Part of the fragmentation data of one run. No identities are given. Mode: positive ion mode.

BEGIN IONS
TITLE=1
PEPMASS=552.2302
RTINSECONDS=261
121.105 113
149.960 96
395.222 273
413.238 529
431.245 155
435.173 93
449.255 96
493.192 236
511.202 551
512.209 143
527.190 116
529.214 999
530.212 440
531.211 217
END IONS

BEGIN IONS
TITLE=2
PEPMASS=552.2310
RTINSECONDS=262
251.099 90
395.225 322
413.239 536
414.237 203
431.247 312
449.264 90
493.195 192
494.197 122
511.202 402
512.200 140
527.215 72
529.215 999
530.212 215
531.221 78
END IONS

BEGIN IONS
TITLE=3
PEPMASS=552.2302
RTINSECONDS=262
149.133 65
201.162 55
395.228 162
413.237 342
414.246 141
431.247 202
449.257 74
493.192 258
511.205 227
512.206 57
513.197 66
529.215 999
530.217 328
531.216 58
END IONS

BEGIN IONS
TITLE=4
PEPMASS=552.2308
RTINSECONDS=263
251.098 53
395.226 209
413.239 371
414.237 72
431.247 297
432.249 54
493.195 184
495.197 68
511.202 357
512.192 66
512.211 71
529.218 999
530.217 310
531.215 142
END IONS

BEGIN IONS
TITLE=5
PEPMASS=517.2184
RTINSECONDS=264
142.939 999
147.118 58
178.056 56
189.162 69
222.076 65
265.866 51
357.276 102
386.090 55
397.127 64
413.221 65
440.236 55
476.078 53
515.306 69
517.225 385
END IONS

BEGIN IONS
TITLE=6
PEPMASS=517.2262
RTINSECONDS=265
127.093 58
131.084 82
142.939 999
176.923 54
221.154 61
222.104 54
327.195 53
334.232 77
356.406 58
498.222 54
498.338 56
514.316 90
514.748 56
517.220 701
END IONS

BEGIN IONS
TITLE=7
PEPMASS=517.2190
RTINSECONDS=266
142.937 999
144.923 40
160.948 47
358.292 61
387.222 40
432.186 47
517.218 551
END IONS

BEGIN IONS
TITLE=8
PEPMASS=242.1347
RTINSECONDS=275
123.115 52
129.067 59
133.099 63
178.077 54
184.094 59
200.994 54
212.108 67
220.017 63
220.129 54
224.129 226
233.130 740
234.133 58
236.064 63
242.135 999
END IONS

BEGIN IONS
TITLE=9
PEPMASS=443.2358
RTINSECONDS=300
133.066 369
133.102 380
135.124 595
199.090 357
214.081 380
247.059 380
247.117 380
293.001 404
340.111 333
353.994 725
358.154 369
366.688 380
390.882 380
399.174 999
END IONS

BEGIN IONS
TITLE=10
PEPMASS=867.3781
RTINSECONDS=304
256.303 78
287.150 71
435.945 76
437.195 267
437.231 69
453.170 999
454.174 354
455.170 161
456.176 69
472.725 67
476.954 83
576.107 83
636.924 69
716.068 67
END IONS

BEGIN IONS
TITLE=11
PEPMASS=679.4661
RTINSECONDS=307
168.100 75
216.955 109
220.085 75
285.930 84
301.143 78
324.797 75
369.120 87
429.259 96
462.008 118
567.309 106
574.937 87
631.208 90
659.906 100
679.474 999
END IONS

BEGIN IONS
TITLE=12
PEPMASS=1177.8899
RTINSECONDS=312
357.280 999
358.283 282
375.290 102
785.596 242
786.600 137
END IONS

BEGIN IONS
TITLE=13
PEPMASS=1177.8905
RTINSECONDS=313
357.280 999
358.283 264
375.290 81
785.594 252
786.599 121
END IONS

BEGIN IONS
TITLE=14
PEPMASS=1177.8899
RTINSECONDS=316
339.269 55
357.280 999
358.283 252
375.290 127
785.596 403
786.600 187
787.604 55
END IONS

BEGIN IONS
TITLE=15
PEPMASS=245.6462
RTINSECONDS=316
95.086 222
109.101 165
117.069 228
144.061 142
151.930 119
170.076 334
178.090 205
189.040 126
207.123 139
216.128 149
225.134 672
234.140 999
237.134 159
237.152 189
END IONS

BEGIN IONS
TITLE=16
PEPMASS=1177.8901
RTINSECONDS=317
339.269 47
357.280 999
358.283 277
359.288 42
375.291 132
376.293 41
785.594 389
786.599 211
787.605 55
END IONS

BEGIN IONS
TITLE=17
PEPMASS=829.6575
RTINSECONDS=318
255.212 90
357.279 999
358.283 228
359.286 110
365.322 106
375.288 290
383.332 395
384.343 100
393.237 74
401.344 217
437.193 130
438.193 77
608.424 123
829.654 75
END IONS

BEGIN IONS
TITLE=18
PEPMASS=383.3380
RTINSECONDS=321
109.101 655
127.110 433
147.119 821
149.132 411
175.147 999
189.110 400
203.179 400
215.176 389
227.178 433
229.197 411
309.257 488
365.314 466
367.303 599
381.134 566
END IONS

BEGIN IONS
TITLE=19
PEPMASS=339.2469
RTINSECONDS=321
129.103 77
136.109 63
157.096 58
161.067 93
172.955 68
247.118 159
257.170 61
265.143 56
281.097 56
313.074 58
316.124 72
323.209 70
337.103 761
339.251 999
END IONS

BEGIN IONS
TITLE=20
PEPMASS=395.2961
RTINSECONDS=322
121.064 225
133.098 119
137.131 106
141.091 123
159.113 126
161.130 191
194.011 150
213.161 140
215.150 119
221.144 109
255.211 147
317.212 116
359.130 109
395.296 999
END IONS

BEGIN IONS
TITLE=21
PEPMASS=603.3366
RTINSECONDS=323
134.064 98
152.069 140
165.089 84
188.090 349
220.038 152
299.259 999
300.261 68
500.288 70
518.227 76
518.286 254
519.277 100
566.312 103
584.320 353
603.333 166
END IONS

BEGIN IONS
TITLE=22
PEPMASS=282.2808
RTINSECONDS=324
79.054 72
107.084 55
133.065 89
152.053 55
161.133 53
177.009 62
198.100 83
206.105 49
212.116 45
252.276 108
259.763 47
260.898 57
265.264 136
282.282 999
END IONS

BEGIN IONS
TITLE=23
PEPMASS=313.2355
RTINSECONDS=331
75.047 80
136.931 69
149.062 303
150.064 83
195.026 69
216.095 77
220.042 132
233.028 72
266.937 83
273.916 88
291.097 77
293.217 162
311.205 85
313.232 999
END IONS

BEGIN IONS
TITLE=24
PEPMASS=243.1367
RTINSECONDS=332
105.069 65
116.071 71
128.999 59
169.032 99
174.068 74
175.032 77
194.102 99
220.033 65
226.963 87
233.071 108
236.872 68
237.035 65
241.019 111
243.137 999
END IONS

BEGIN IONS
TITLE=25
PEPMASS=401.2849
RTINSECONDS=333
95.048 337
109.101 337
123.038 349
132.992 337
149.059 523
197.082 383
241.199 349
260.079 360
276.267 558
305.116 337
366.301 511
371.089 407
384.311 999
386.325 871
END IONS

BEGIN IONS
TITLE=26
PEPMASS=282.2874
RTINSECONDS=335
83.085 505
96.079 565
111.081 397
112.122 409
118.922 686
136.930 553
149.130 421
154.940 614
190.962 842
244.131 361
249.131 505
252.268 999
262.115 361
263.246 457
END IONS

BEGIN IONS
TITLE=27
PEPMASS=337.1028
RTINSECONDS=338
118.923 46
136.050 44
169.988 47
246.099 42
247.002 46
261.104 64
262.112 54
283.106 46
313.179 46
318.316 46
321.101 46
321.281 65
335.183 123
337.105 999
END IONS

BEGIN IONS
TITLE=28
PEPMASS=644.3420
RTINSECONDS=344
154.931 364
172.943 143
190.954 233
195.960 215
213.968 402
332.074 97
539.273 512
540.272 128
557.283 999
558.280 356
594.309 100
598.316 277
616.324 236
642.356 120
END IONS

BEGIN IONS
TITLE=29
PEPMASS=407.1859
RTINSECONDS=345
120.080 47
121.101 60
193.963 53
196.106 70
228.072 57
231.024 55
273.115 72
320.299 49
327.333 87
373.677 62
389.215 60
390.307 49
395.777 77
407.185 999
END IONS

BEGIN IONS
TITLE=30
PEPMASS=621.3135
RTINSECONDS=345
243.941 234
245.937 272
246.923 195
247.932 169
267.938 215
274.934 180
393.972 278
413.977 239
455.991 239
476.004 379
477.981 259
540.007 999
558.017 309
602.028 166
END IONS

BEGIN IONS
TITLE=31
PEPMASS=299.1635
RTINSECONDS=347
99.118 72
182.968 72
214.968 72
240.275 160
241.240 72
254.283 108
255.291 85
266.299 83
270.280 150
282.241 106
282.281 710
283.288 85
284.295 390
299.163 999
END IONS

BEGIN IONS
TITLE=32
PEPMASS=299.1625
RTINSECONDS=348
85.064 74
97.105 98
166.084 67
215.937 72
234.920 69
235.257 69
235.967 81
254.281 149
266.287 120
270.278 163
282.284 807
283.284 199
284.294 297
299.163 999
END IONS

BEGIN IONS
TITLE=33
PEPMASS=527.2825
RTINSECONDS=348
95.086 46
106.050 125
136.009 43
142.938 999
191.181 43
219.034 47
242.047 47
298.977 50
318.065 49
341.308 293
342.318 56
376.171 41
387.294 47
490.508 44
END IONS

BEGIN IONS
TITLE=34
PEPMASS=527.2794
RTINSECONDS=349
98.983 55
106.054 63
128.107 52
142.937 999
160.904 89
160.947 91
339.300 61
341.302 157
421.282 115
435.191 98
438.306 61
444.298 57
524.369 54
527.281 259
END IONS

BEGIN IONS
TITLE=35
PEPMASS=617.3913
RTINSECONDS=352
185.948 201
188.092 493
269.942 229
277.088 239
289.938 302
313.276 212
351.964 225
393.968 191
455.989 198
476.028 191
532.296 392
540.006 420
580.327 270
617.391 999
END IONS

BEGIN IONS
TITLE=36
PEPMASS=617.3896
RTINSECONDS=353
152.070 219
188.093 431
245.938 466
246.925 310
247.932 204
265.947 188
287.947 235
313.276 345
331.957 474
532.310 219
540.014 357
558.016 345
598.336 192
617.393 999
END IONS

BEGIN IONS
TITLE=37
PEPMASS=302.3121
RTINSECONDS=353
83.086 147
95.084 85
97.104 122
208.219 57
240.268 169
254.287 397
255.959 64
266.284 200
278.900 64
282.282 135
283.285 59
284.296 999
285.300 131
300.291 307
END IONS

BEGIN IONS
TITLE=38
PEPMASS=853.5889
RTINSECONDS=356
184.072 50
303.859 52
370.946 61
425.224 77
439.142 50
454.212 50
455.324 59
491.483 54
673.797 59
762.190 52
768.890 77
844.142 63
846.451 63
853.587 999
END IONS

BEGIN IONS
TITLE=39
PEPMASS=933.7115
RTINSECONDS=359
243.091 46
261.100 59
319.197 64
337.206 416
338.208 80
343.225 116
355.217 899
356.220 182
373.226 94
635.459 999
636.462 403
637.462 103
END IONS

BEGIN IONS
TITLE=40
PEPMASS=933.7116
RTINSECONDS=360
243.090 63
261.101 49
319.196 74
337.206 408
338.210 58
343.225 84
355.217 999
356.219 176
373.226 74
635.458 958
636.463 410
637.465 99
END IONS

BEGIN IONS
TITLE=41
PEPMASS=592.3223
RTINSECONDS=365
180.104 278
299.137 93
301.156 999
302.161 233
303.173 311
304.176 48
305.192 68
343.167 200
344.167 195
345.171 117
466.235 97
468.243 72
469.258 46
592.324 150
END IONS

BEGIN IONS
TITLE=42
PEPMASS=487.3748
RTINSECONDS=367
180.930 91
201.015 88
203.140 100
233.944 91
240.057 97
248.129 91
267.102 88
339.923 91
375.210 121
384.698 118
445.024 85
449.233 94
485.371 97
487.376 999
END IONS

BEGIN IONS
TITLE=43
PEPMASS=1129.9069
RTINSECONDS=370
149.133 50
163.149 49
195.138 61
249.186 53
263.202 58
341.286 106
359.295 999
360.298 291
361.303 58
735.593 76
753.607 334
754.614 176
755.613 54
END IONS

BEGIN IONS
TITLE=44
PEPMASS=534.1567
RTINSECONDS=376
278.111 175
347.043 75
348.028 175
349.033 194
350.028 141
351.047 63
457.087 73
458.082 111
459.094 92
513.155 462
514.149 999
515.152 303
531.166 391
532.160 731
END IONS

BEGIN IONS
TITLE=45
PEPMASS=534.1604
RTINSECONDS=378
277.093 73
329.083 65
348.029 276
349.031 140
350.036 107
351.036 77
457.091 103
458.084 138
513.153 436
514.148 719
515.155 261
531.163 408
532.160 999
534.161 129
END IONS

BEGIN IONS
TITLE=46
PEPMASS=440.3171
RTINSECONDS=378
155.012 143
175.080 84
198.053 94
261.118 89
266.288 747
267.289 425
284.296 297
285.296 106
299.256 237
339.225 185
364.273 121
375.243 131
420.292 220
438.298 999
END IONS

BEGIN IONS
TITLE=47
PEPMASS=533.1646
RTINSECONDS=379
346.032 157
348.030 327
349.036 103
350.038 125
385.015 96
456.089 104
512.151 753
513.155 325
514.151 370
515.152 116
516.154 84
530.163 999
531.163 463
533.164 249
END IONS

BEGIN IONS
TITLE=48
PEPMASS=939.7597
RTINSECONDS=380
321.211 110
339.222 471
340.226 90
345.239 234
357.233 530
358.237 110
375.243 219
376.245 53
639.491 999
640.494 386
641.497 88
END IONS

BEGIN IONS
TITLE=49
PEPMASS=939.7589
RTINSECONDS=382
321.212 60
339.222 287
340.225 52
345.238 96
357.232 316
358.238 55
375.244 139
639.490 999
640.493 365
641.494 81
END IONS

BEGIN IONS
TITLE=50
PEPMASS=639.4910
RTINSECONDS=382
321.214 132
322.214 46
337.105 67
339.221 999
340.227 181
357.232 916
358.238 168
375.242 465
376.244 127
639.490 831
END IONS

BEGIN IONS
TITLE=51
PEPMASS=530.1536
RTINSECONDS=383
327.079 128
346.034 299
347.035 126
348.040 210
349.032 102
385.012 103
454.091 191
456.090 120
510.154 707
511.158 311
512.150 594
513.153 271
514.143 254
528.164 999
END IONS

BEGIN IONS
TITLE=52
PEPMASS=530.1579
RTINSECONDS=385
276.094 81
327.080 67
346.034 217
348.035 121
385.012 51
454.090 51
456.088 62
510.154 537
511.156 121
512.152 497
513.155 158
514.149 112
528.165 999
530.161 815
END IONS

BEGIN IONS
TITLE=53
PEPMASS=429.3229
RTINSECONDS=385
84.081 70
161.988 68
232.109 66
240.156 94
287.932 66
337.176 89
358.236 98
372.160 68
376.236 113
427.217 110
427.291 82
427.342 73
427.371 108
429.323 999
END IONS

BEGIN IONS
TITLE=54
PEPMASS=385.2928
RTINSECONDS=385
99.080 89
101.059 92
102.055 115
130.049 214
148.062 131
159.114 118
161.000 85
179.102 99
201.011 82
225.020 99
357.236 141
363.263 92
375.251 138
385.291 999
END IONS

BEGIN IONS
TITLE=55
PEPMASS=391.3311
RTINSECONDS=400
89.059 51
133.090 62
135.094 51
149.133 64
150.065 55
155.014 49
215.053 76
229.994 76
241.088 53
274.895 55
312.238 59
320.172 64
372.228 51
391.329 999
END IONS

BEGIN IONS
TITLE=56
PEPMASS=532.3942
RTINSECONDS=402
164.012 69
292.127 62
342.088 61
348.031 150
350.038 87
385.019 80
456.093 76
509.262 59
512.145 228
513.162 139
514.149 116
529.176 61
530.161 382
532.390 999
END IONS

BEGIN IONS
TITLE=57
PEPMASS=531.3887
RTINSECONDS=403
276.092 28
291.107 24
346.036 26
347.042 21
348.037 38
456.082 25
510.148 39
511.168 28
512.146 76
513.150 29
514.150 56
528.165 36
529.168 22
531.390 999
END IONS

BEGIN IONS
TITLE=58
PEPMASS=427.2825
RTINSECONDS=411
85.019 70
189.125 72
215.067 68
303.184 172
307.306 70
308.323 94
311.293 86
336.280 61
377.086 72
381.173 70
425.209 86
425.261 82
425.376 61
427.284 999
END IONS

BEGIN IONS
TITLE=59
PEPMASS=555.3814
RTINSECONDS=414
179.029 285
187.095 285
221.140 265
247.177 275
259.175 326
371.892 296
391.181 285
497.451 275
520.276 285
535.038 265
552.893 275
553.161 296
553.500 326
555.384 999
END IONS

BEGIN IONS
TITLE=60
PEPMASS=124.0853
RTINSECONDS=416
83.059 55
124.086 999
END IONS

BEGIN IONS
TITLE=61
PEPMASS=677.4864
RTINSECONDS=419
86.100 92
179.108 102
184.076 184
265.291 85
286.066 95
375.189 88
407.060 109
426.810 99
427.272 109
520.304 102
530.273 105
538.533 217
675.511 99
677.491 999
END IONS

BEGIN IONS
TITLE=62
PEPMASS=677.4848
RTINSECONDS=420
82.064 64
159.118 69
184.075 123
253.274 69
308.291 76
331.138 81
351.251 62
424.276 59
441.860 76
502.546 64
536.571 81
538.516 81
633.306 64
677.491 999
END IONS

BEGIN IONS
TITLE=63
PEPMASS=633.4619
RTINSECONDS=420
125.076 75
141.164 66
224.067 50
336.157 55
369.208 46
383.123 46
416.272 57
553.689 48
575.253 53
613.875 55
614.048 48
630.370 55
631.459 61
633.461 999
END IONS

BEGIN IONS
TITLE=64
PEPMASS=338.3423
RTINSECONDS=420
76.040 643
104.109 410
111.117 410
121.102 356
124.076 438
184.164 342
241.968 356
265.256 342
311.191 397
316.198 356
321.319 451
330.209 370
336.274 342
338.346 999
END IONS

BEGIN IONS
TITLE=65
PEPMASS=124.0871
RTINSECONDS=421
123.092 378
124.041 89
124.058 45
124.087 999
END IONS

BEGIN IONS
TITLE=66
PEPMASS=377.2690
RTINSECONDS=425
99.084 64
163.127 69
163.152 96
164.049 75
172.878 67
214.868 59
303.233 131
309.136 75
356.312 77
361.352 80
363.316 53
371.973 69
375.132 72
377.268 999
END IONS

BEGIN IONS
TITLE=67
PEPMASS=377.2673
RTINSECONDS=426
83.088 55
112.029 62
127.109 64
163.112 64
184.081 72
224.141 74
242.131 68
265.257 58
304.230 55
320.111 60
339.213 74
361.342 74
362.311 55
377.270 999
END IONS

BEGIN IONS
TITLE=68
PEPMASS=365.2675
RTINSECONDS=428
89.058 46
130.057 82
151.088 93
161.110 80
243.073 49
319.172 57
329.258 49
329.293 49
348.257 57
348.309 46
355.203 53
363.316 62
363.384 77
365.271 999
END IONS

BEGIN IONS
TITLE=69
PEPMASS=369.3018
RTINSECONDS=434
91.053 84
104.070 84
132.014 81
184.076 84
198.952 71
225.094 78
236.190 101
272.053 95
301.141 67
310.313 84
324.326 71
339.332 71
367.385 115
369.297 999
END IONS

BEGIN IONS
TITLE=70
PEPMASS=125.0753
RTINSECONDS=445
84.043 142
125.077 999
END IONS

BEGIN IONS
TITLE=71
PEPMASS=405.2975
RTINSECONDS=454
81.022 55
123.046 75
136.075 47
264.267 100
321.219 45
339.228 109
340.187 49
345.136 45
360.320 42
365.180 55
370.285 49
391.294 51
403.255 44
405.297 999
END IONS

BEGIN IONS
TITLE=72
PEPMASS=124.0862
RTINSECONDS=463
106.066 20
124.086 999
END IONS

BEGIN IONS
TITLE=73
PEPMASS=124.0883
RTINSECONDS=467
116.971 16
124.086 999
END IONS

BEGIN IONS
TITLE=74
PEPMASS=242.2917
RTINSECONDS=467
113.136 884
201.191 999
239.732 692
END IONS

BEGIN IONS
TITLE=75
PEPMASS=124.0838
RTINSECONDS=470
83.058 19
115.962 41
124.086 999
END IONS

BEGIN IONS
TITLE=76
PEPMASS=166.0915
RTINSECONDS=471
80.947 157
107.967 68
119.085 96
120.043 99
124.087 999
125.087 137
148.071 55
148.088 75
END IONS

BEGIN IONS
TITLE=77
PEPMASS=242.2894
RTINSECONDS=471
97.099 954
160.085 954
208.165 999
END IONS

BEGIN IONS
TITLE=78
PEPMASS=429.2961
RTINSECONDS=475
123.040 69
147.040 356
166.091 82
205.067 87
233.021 63
241.269 92
327.207 84
327.235 92
327.249 103
409.275 100
409.394 66
427.255 63
427.295 97
429.291 999
END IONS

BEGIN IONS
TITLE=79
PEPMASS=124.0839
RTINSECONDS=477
116.971 13
124.087 999
END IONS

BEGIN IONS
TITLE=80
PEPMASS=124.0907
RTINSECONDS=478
83.060 999
END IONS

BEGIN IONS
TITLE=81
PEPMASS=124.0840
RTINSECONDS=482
84.064 12
124.086 999
END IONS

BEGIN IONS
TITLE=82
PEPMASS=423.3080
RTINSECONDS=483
140.977 81
184.136 62
189.009 79
235.134 62
359.219 98
377.223 166
395.236 208
396.235 92
408.384 154
421.196 114
421.235 187
421.297 94
421.334 90
423.310 999
END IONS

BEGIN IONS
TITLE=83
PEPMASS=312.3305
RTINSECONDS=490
91.051 605
95.086 545
139.113 545
175.131 696
193.083 636
225.046 605
232.854 515
237.225 999
252.884 485
258.100 696
270.280 636
288.846 485
295.155 878
END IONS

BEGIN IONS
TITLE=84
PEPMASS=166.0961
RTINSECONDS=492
109.041 74
120.082 74
124.085 476
125.083 74
132.099 92
138.056 74
166.095 999
END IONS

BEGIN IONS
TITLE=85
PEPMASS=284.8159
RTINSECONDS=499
83.084 666
85.103 999
90.947 412
90.976 746
115.960 460
125.063 539
129.092 381
149.051 428
153.163 381
174.962 444
178.101 460
214.221 381
258.046 507
279.911 492
END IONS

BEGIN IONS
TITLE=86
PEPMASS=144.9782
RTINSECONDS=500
85.038 54
104.046 120
121.965 999
122.952 46
122.970 54
131.960 161
144.979 222
END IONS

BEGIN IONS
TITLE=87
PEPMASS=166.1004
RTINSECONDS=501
83.059 53
85.040 49
101.020 77
124.086 999
125.075 133
125.108 42
138.051 53
166.098 683
END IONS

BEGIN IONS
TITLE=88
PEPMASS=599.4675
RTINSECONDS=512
135.046 33
219.092 39
264.265 46
271.197 39
285.819 35
319.236 45
321.235 53
432.998 38
479.238 37
489.367 35
541.734 40
596.601 41
597.443 83
599.465 999
END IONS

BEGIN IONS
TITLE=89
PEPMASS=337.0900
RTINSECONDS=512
111.121 480
114.089 480
137.127 440
139.107 500
151.152 559
152.007 519
162.210 500
169.032 999
184.895 699
195.094 620
251.980 859
266.876 460
335.148 460
335.216 679
END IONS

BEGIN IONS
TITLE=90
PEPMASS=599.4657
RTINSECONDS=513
135.029 33
135.955 31
158.963 38
226.950 55
263.851 34
280.230 36
315.257 35
319.220 85
331.228 33
337.224 37
466.750 35
484.428 32
596.472 50
599.467 999
END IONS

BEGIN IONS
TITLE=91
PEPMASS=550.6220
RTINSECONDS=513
124.079 279
191.908 288
231.835 246
239.162 220
262.940 220
268.961 279
269.000 254
286.182 254
298.346 999
299.325 237
323.269 229
430.806 271
477.004 330
547.443 229
END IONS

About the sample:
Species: Homo sapiens
Instrument: impact
Study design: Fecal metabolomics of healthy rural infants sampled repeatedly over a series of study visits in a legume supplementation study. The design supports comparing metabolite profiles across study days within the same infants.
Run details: method: C18 reverse phase, ESI positive, Maxis Impact HD; extract: ethanol-water (9:1); material: feces; clinical group: healthy; time: day 12
Project: Malawi Legume Study
